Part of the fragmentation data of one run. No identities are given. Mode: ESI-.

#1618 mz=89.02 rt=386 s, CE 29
peak_mz    Int.
=====================
88.76      100.0
59.97      0.1

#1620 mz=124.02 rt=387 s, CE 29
peak_mz    Int.
=====================
123.79     40.6
105.82     6.4
104.85     19.9
103.73     6.9
96.83      1.2
92.88      6.8
91.76      7.2
90.78      6.5
79.60      75.0
61.70      100.0
61.07      3.9
59.86      2.8

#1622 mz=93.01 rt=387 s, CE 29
peak_mz    Int.
=====================
92.71      100.0
73.93      0.4
61.91      0.2
60.92      0.3

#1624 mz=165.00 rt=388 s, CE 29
peak_mz    Int.
=====================
165.02     37.8
148.78     73.0
146.87     52.7
136.89     100.0
135.82     30.7
133.91     14.4
132.83     44.3
120.84     49.1
101.88     48.4
100.83     27.7
92.76      41.7
86.74      19.1
74.79      21.1
73.88      28.1

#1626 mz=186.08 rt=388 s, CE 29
peak_mz    Int.
=====================
168.08     78.1
166.92     100.0
165.92     47.4
149.02     18.0
147.97     60.1
146.91     50.9
145.93     19.8
140.98     33.0
140.28     16.0
124.94     62.3
123.87     41.1
122.95     20.7
115.86     18.1
91.76      29.5

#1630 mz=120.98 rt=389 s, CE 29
peak_mz    Int.
=====================
120.84     100.0
102.77     1.3
92.95      8.3
91.89      1.6

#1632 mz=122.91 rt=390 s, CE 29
peak_mz    Int.
=====================
122.86     100.0
104.78     5.4
103.99     6.1
96.08      0.6
93.87      1.6
90.92      4.3
77.97      5.6
61.81      3.0
59.74      4.0
58.75      2.6

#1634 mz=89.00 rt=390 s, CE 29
peak_mz    Int.
=====================
88.78      100.0
70.89      0.1

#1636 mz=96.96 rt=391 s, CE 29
peak_mz    Int.
=====================
96.72      100.0
63.92      0.1
52.73      2.6

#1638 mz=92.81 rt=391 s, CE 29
peak_mz    Int.
=====================
92.75      100.0
60.89      0.5

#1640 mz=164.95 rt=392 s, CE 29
peak_mz    Int.
=====================
164.94     31.8
148.84     62.5
146.91     36.1
136.98     100.0
135.93     28.7
134.06     19.0
132.90     48.9
120.89     50.6
102.91     16.2
101.88     73.7
101.04     32.8
92.84      22.3
74.83      16.9
73.68      22.5

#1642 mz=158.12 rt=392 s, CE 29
peak_mz    Int.
=====================
158.05     100.0
141.00     1.0
140.07     0.9
139.00     2.1
128.74     1.5
113.88     0.5
112.87     1.6
111.97     1.3

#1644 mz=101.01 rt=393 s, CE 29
peak_mz    Int.
=====================
100.80     100.0
81.76      1.5
72.80      1.5

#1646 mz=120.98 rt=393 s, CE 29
peak_mz    Int.
=====================
120.89     100.0
102.74     2.3
100.84     1.1
92.79      9.5
91.77      1.5
60.90      0.5

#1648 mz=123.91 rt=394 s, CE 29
peak_mz    Int.
=====================
123.89     31.2
105.78     4.0
104.86     25.5
103.89     10.5
95.07      1.0
93.02      4.0
91.86      5.0
90.77      1.7
79.49      66.5
77.86      1.3
61.80      100.0
61.10      4.4
59.77      2.9

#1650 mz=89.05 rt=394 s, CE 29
peak_mz    Int.
=====================
88.67      100.0
87.74      7.2

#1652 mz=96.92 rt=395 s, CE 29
peak_mz    Int.
=====================
96.68      100.0
52.79      3.0

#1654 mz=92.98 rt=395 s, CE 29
peak_mz    Int.
=====================
92.86      100.0
71.94      0.1

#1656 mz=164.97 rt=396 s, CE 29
peak_mz    Int.
=====================
165.03     27.4
148.91     68.4
146.95     33.2
136.91     100.0
135.83     28.0
132.92     32.1
131.97     19.4
120.80     48.3
102.92     30.7
101.89     80.2
100.82     27.5
92.74      18.9
74.74      18.6
73.70      19.7

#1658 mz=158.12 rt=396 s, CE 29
peak_mz    Int.
=====================
158.06     100.0
139.92     0.6
138.94     1.8
113.99     0.6
112.82     1.4

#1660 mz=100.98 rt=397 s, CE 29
peak_mz    Int.
=====================
100.78     100.0
81.83      1.3
72.76      1.0

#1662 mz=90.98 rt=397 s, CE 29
peak_mz    Int.
=====================
90.73      100.0
70.91      0.3
59.00      0.2

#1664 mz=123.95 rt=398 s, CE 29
peak_mz    Int.
=====================
123.82     35.5
105.93     4.5
104.97     14.1
103.97     4.5
92.82      3.9
91.69      2.4
79.80      59.2
79.14      15.9
61.76      100.0
59.89      3.4

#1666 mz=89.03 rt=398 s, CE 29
peak_mz    Int.
=====================
88.72      100.0
75.94      0.1

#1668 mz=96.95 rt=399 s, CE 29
peak_mz    Int.
=====================
96.75      100.0
52.68      2.1

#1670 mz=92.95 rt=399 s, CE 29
peak_mz    Int.
=====================
92.73      100.0
72.88      0.5
63.90      0.1

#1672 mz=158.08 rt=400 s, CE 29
peak_mz    Int.
=====================
158.12     100.0
138.98     1.6
113.93     0.6
112.89     1.7

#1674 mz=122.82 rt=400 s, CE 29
peak_mz    Int.
=====================
122.77     100.0
104.80     4.6
103.76     9.2
94.88      3.5
93.82      5.4
77.81      8.7
59.72      6.6

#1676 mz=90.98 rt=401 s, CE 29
peak_mz    Int.
=====================
90.76      100.0
89.11      1.6
71.91      0.2

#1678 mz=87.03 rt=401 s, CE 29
peak_mz    Int.
=====================
86.71      100.0
85.82      7.7

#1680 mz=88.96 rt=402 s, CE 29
peak_mz    Int.
=====================
88.66      100.0
75.91      0.1
58.89      0.1

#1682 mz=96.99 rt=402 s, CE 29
peak_mz    Int.
=====================
96.70      100.0
52.69      3.0

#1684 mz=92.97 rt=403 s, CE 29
peak_mz    Int.
=====================
92.72      100.0
91.96      18.2

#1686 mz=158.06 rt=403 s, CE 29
peak_mz    Int.
=====================
158.10     100.0
139.91     0.6
138.97     1.4
113.00     1.2

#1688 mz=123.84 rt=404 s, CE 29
peak_mz    Int.
=====================
123.85     31.1
105.90     1.4
105.04     9.4
104.12     2.1
93.68      1.1
92.85      3.0
91.07      1.3
79.78      65.2
79.13      18.8
61.70      100.0
59.81      2.7

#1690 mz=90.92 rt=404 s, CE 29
peak_mz    Int.
=====================
90.76      100.0
88.93      2.0
72.91      0.1

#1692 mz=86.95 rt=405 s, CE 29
peak_mz    Int.
=====================
86.69      100.0
85.70      8.1

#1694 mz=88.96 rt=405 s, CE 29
peak_mz    Int.
=====================
88.70      100.0

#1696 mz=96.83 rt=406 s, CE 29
peak_mz    Int.
=====================
96.70      100.0
52.68      3.4

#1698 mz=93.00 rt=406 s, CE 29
peak_mz    Int.
=====================
92.81      100.0
73.92      0.6

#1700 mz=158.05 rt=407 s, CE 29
peak_mz    Int.
=====================
157.93     100.0
139.04     1.3
128.93     0.7
112.94     1.8

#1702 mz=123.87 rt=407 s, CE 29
peak_mz    Int.
=====================
123.88     29.5
105.74     2.8
104.88     8.9
104.00     3.7
92.89      2.5
91.77      2.9
79.47      74.4
77.64      1.2
61.77      100.0
60.86      2.2
59.68      4.4

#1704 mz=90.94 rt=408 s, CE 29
peak_mz    Int.
=====================
90.84      100.0
71.98      0.1
70.91      0.9

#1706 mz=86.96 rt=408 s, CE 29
peak_mz    Int.
=====================
86.75      100.0
85.85      10.4

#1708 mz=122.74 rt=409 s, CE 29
peak_mz    Int.
=====================
122.86     100.0
104.82     9.4
103.96     6.7
93.87      3.2
92.86      1.8
77.54      3.7
59.76      5.9

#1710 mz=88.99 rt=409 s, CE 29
peak_mz    Int.
=====================
88.78      100.0
74.88      0.4
70.93      0.1

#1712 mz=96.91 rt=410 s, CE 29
peak_mz    Int.
=====================
96.87      100.0
52.60      4.2

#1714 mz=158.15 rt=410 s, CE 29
peak_mz    Int.
=====================
158.03     100.0
138.78     1.9
113.07     1.4

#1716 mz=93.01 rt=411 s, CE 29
peak_mz    Int.
=====================
92.75      100.0
89.90      0.2
73.87      1.2

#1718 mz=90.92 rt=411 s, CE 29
peak_mz    Int.
=====================
90.66      100.0
88.96      1.9

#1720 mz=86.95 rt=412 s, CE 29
peak_mz    Int.
=====================
86.68      100.0
85.94      12.2

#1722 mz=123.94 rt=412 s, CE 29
peak_mz    Int.
=====================
123.87     39.9
120.88     2.1
105.88     3.0
104.84     9.9
103.87     2.5
94.92      1.3
92.77      2.6
91.84      2.3
79.64      82.1
61.72      100.0
60.80      1.6
59.81      1.8

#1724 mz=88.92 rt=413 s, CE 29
peak_mz    Int.
=====================
88.76      100.0
74.93      0.2
58.91      0.1

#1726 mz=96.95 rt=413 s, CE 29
peak_mz    Int.
=====================
96.73      100.0
52.74      2.9

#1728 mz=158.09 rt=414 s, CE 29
peak_mz    Int.
=====================
158.03     100.0
138.79     2.2
114.02     0.6
112.93     1.4

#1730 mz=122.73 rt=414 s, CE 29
peak_mz    Int.
=====================
122.84     100.0
104.78     8.2
104.08     6.0
91.93      1.8
79.90      3.8
73.95      0.9
60.06      2.3
59.34      4.9

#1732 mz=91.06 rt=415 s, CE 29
peak_mz    Int.
=====================
90.75      100.0
88.78      1.1
76.96      0.1
71.98      0.1
61.04      0.1

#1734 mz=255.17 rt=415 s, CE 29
peak_mz    Int.
=====================
255.20     100.0
246.93     13.3
245.97     20.6
245.24     6.3
243.25     4.5
242.16     5.6
241.08     15.0
237.02     28.2
234.05     5.2
232.93     10.7
229.02     3.7
210.67     4.2
152.94     7.5
129.01     3.8

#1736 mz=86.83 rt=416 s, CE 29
peak_mz    Int.
=====================
86.71      100.0
85.78      9.1

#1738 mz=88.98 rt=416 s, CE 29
peak_mz    Int.
=====================
88.85      100.0
70.97      0.1

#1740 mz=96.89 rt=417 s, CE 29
peak_mz    Int.
=====================
96.84      100.0
63.99      0.1
52.62      3.1

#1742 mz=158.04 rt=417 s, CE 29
peak_mz    Int.
=====================
158.03     100.0
140.92     0.5
138.88     1.8
112.87     2.1

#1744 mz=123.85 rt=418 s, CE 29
peak_mz    Int.
=====================
123.90     25.0
105.78     3.5
104.84     15.3
103.82     4.4
91.93      2.5
90.83      1.5
79.65      75.0
78.15      2.2
75.50      1.4
61.64      100.0
59.84      2.8

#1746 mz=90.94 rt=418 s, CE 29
peak_mz    Int.
=====================
90.89      100.0
88.73      1.2
70.90      0.8

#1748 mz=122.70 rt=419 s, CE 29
peak_mz    Int.
=====================
122.85     100.0
104.98     8.8
103.83     4.8
93.71      5.6
78.76      2.5
77.76      3.9
59.83      2.6

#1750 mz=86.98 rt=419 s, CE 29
peak_mz    Int.
=====================
86.68      100.0
85.83      8.3

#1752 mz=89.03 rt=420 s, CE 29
peak_mz    Int.
=====================
88.93      100.0
88.32      32.4

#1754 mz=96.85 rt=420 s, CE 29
peak_mz    Int.
=====================
96.62      100.0
52.71      2.5

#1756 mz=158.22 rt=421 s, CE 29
peak_mz    Int.
=====================
158.06     100.0
139.91     0.7
139.09     1.9
128.92     0.7
114.97     0.5
112.80     2.0
96.85      1.0

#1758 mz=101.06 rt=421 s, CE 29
peak_mz    Int.
=====================
100.84     100.0
82.99      0.2
72.88      1.2

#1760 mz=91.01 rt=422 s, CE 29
peak_mz    Int.
=====================
90.72      100.0
88.98      2.3

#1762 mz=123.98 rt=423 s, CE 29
peak_mz    Int.
=====================
123.89     24.5
105.76     1.8
104.88     12.9
103.96     2.5
92.90      1.5
91.79      2.9
90.82      1.2
79.69      75.6
78.83      10.9
77.86      1.3
61.70      100.0
59.80      1.4

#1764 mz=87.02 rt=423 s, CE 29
peak_mz    Int.
=====================
86.79      100.0
85.88      9.4

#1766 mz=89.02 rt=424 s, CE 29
peak_mz    Int.
=====================
88.67      100.0
70.90      0.1

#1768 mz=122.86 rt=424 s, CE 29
peak_mz    Int.
=====================
122.90     100.0
104.81     7.4
103.74     5.1
94.97      2.1
93.92      7.5
92.05      1.6
79.89      2.8
77.73      8.7
59.88      2.6

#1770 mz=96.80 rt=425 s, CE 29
peak_mz    Int.
=====================
96.62      100.0
68.88      0.1
52.75      3.6

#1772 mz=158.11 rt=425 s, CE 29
peak_mz    Int.
=====================
158.03     100.0
138.99     1.6
128.85     0.6
112.74     1.8

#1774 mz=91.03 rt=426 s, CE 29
peak_mz    Int.
=====================
90.74      100.0
88.83      1.4
59.90      0.1

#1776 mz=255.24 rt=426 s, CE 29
peak_mz    Int.
=====================
255.41     100.0
251.53     5.0
246.38     11.5
243.40     6.1
242.21     7.7
237.89     11.9
237.06     24.0
234.55     7.4
233.00     6.5
231.87     9.4
231.02     6.3
211.00     24.6
197.03     6.2
155.96     9.1

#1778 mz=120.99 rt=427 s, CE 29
peak_mz    Int.
=====================
120.78     100.0
102.81     3.9
100.88     2.0
92.81      12.0
91.77      1.6
77.87      0.3
76.90      0.2
60.79      2.4

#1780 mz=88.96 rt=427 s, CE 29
peak_mz    Int.
=====================
88.76      100.0
88.01      9.1

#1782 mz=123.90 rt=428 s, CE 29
peak_mz    Int.
=====================
123.90     36.0
105.87     5.5
104.92     9.9
103.86     9.3
91.80      2.2
90.87      1.6
79.59      95.8
61.75      100.0
59.78      2.2

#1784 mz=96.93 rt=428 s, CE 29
peak_mz    Int.
=====================
96.70      100.0
52.72      3.6

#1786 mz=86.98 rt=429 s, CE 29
peak_mz    Int.
=====================
86.67      100.0
85.69      6.3

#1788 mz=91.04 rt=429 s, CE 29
peak_mz    Int.
=====================
90.80      100.0
89.72      16.5

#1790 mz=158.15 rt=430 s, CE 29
peak_mz    Int.
=====================
158.10     100.0
139.05     1.7
116.88     0.7
112.80     1.9
111.95     0.9

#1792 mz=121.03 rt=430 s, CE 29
peak_mz    Int.
=====================
120.79     100.0
102.83     4.3
100.79     1.5
92.85      11.9
91.77      3.0
60.79      1.6

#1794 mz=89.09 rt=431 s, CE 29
peak_mz    Int.
=====================
88.80      100.0
88.01      7.3

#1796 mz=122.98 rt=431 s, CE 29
peak_mz    Int.
=====================
122.79     100.0
104.85     7.4
103.71     5.0
93.93      7.0
91.91      1.6
79.75      8.5
77.72      14.8
61.47      5.7
59.80      8.5
58.95      1.0

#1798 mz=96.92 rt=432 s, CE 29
peak_mz    Int.
=====================
96.62      100.0
52.74      3.4

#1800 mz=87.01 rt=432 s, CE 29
peak_mz    Int.
=====================
86.71      100.0
85.75      7.7

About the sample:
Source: Nicotiana tabacum
Sample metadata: method: LC-MS negative ion mode, Thermo LTQ; strain: White Burley; material: leaf
Project: M-CMV infected Nicotiana tabacum
Repository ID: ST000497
